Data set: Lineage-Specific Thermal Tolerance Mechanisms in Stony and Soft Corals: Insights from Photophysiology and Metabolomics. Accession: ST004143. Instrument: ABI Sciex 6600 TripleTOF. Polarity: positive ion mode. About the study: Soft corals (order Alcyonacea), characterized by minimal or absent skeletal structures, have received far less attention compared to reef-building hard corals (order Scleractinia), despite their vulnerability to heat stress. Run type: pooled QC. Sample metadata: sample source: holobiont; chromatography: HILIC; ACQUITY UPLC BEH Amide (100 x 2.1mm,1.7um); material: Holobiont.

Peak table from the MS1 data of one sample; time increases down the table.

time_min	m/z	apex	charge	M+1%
0.44	514.167	8.6e6	-	-
0.44	584.221	7.9e6	-	-
0.44	532.302	7.2e6	-	-
0.44	787.278	7.0e6	-	-
0.44	477.198	6.9e6	-	-
0.44	575.197	6.6e6	1	49
0.44	559.143	6.2e6	-	-
0.44	894.325	5.8e6	-	-
0.44	529.166	5.7e6	-	-
0.44	477.163	5.6e6	-	-
0.44	561.182	5.3e6	-	-
0.44	543.229	5.1e6	-	-
0.44	395.109	4.4e6	-	-
0.44	744.274	4.1e6	-	-
0.44	773.257	3.8e6	-	-
0.44	527.287	3.3e6	-	-
0.44	88.033	3.3e6	-	-
0.44	496.281	3.0e6	-	-
0.44	591.194	3.0e6	-	-
0.44	567.193	2.9e6	-	-
0.44	467.177	2.9e6	-	-
0.44	614.214	2.3e6	-	-
0.44	547.204	1.9e6	-	-
0.44	369.067	1.9e6	-	-
0.44	880.308	1.8e6	-	-
0.44	740.239	1.7e6	-	-
0.45	579.205	1.6e7	-	-
0.45	676.246	1.2e7	1	34
0.45	619.225	6.9e6	1	34
0.45	748.305	5.0e6	-	-
0.45	652.323	3.3e6	-	-
0.45	857.321	3.3e6	-	-
0.45	716.242	2.4e6	-	-
0.45	74.359	2.4e6	-	-
0.45	307.092	1.4e6	-	-
0.46	648.214	1.1e7	-	-
0.46	494.178	9.0e6	-	-
0.46	529.214	7.2e6	1	37
0.46	730.258	5.5e6	-	-
0.46	475.183	4.2e6	-	-
0.46	214.071	4.2e6	-	-
0.46	154.014	4.0e6	-	-
0.46	437.131	3.9e6	-	-
0.46	74.139	3.9e6	-	-
0.46	449.167	3.6e6	-	-
0.46	873.312	3.3e6	-	-
0.46	228.087	3.2e6	-	-
0.46	598.312	1.7e6	-	-
0.47	482.177	1.4e7	1	22
0.47	525.147	9.6e6	-	-
0.47	382.124	9.4e6	-	-
0.47	589.215	9.1e6	1	40
0.47	426.151	6.3e6	-	-
0.47	623.220	6.0e6	1	28
0.47	480.161	5.3e6	-	-
0.47	746.289	5.0e6	-	-
0.47	769.276	4.6e6	-	-
0.47	436.135	4.3e6	-	-
0.47	580.304	4.1e6	-	-
0.47	1158.437	4.0e6	1	53
0.47	704.242	3.7e6	-	-
0.47	1015.377	3.4e6	-	-
0.47	607.189	3.1e6	-	-
0.47	598.224	2.9e6	-	-
0.47	168.029	2.3e6	-	-
0.47	450.188	2.1e6	-	-
0.47	538.291	1.9e6	-	-
0.48	558.193	1.6e7	-	-
0.48	832.339	1.4e7	1	41
0.48	748.267	1.2e7	1	33
0.48	596.258	1.0e7	-	-
0.48	737.251	9.5e6	-	-
0.48	1072.399	8.0e6	1	47
0.48	817.289	5.9e6	-	-
0.48	418.161	4.9e6	-	-
0.48	1086.415	4.7e6	1	71
0.48	450.151	3.7e6	-	-
0.48	571.312	2.3e6	-	-
0.49	751.267	1.5e7	1	38
0.49	706.257	1.2e7	-	-
0.49	587.197	1.2e7	1	29
0.49	1033.387	1.1e7	1	48
0.49	577.226	9.7e6	-	-
0.49	831.305	9.2e6	-	-
0.49	603.170	9.2e6	-	-
0.49	552.230	8.9e6	-	-
0.49	573.181	6.2e6	-	-
0.49	844.285	5.9e6	-	-
0.49	677.281	5.0e6	-	-
0.49	560.199	5.0e6	-	-
0.49	798.281	4.8e6	-	-
0.49	858.300	3.2e6	-	-
0.49	546.184	3.2e6	-	-
0.49	663.263	3.0e6	-	-
0.49	608.257	3.0e6	-	-
0.49	692.318	2.7e6	-	-
0.50	1172.451	1.6e7	-	-
0.50	429.373	1.0e7	-	-
0.50	457.193	9.7e6	-	-
0.51	758.288	1.1e7	-	-
